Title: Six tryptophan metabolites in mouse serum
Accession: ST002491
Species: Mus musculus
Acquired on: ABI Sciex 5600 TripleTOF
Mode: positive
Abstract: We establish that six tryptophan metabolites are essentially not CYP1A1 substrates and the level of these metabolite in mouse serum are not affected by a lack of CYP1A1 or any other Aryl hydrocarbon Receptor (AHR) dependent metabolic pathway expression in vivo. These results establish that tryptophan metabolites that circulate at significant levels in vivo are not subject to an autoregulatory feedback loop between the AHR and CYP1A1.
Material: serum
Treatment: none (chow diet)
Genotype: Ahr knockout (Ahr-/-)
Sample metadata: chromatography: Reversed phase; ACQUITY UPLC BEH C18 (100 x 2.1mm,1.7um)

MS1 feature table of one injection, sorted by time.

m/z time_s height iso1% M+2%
241.144 591 1.6e2 - -
429.261 593 9.6e2 - -
288.189 593 8.8e2 - -
595.367 593 4.4e2 - -
163.076 593 3.8e2 - -
332.434 593 1.8e2 - -
335.221 593 9.7e1 - -
68.993 593 8.7e1 - -
488.299 596 1.3e3 - -
431.300 596 9.8e2 - -
413.177 596 4.5e2 - -
412.235 596 3.5e2 - -
309.168 596 1.9e2 - -
309.203 596 1.6e2 - -
266.091 596 1.5e2 - -
56.011 596 1.3e2 - -
72.937 596 1.1e2 - -
167.107 596 9.1e1 - -
482.290 598 7.9e2 - -
483.301 598 4.2e2 - -
611.229 598 3.5e2 - -
335.130 598 2.9e2 - -
124.964 598 2.8e2 - -
393.294 598 2.8e2 - -
544.268 598 2.6e2 - -
96.960 598 2.5e2 - -
126.962 598 1.9e2 - -
321.130 598 1.4e2 - -
128.950 598 1.4e2 - -
522.287 601 7.1e2 - -
501.309 601 4.7e2 - -
639.391 601 4.3e2 - -
98.960 601 1.8e2 - -
434.248 604 4.1e2 - -
353.202 604 3.9e2 - -
366.141 604 2.7e2 - -
323.186 604 1.9e2 - -
634.441 604 1.7e2 - -
473.326 606 2.6e2 - -
217.106 606 2.1e2 - -
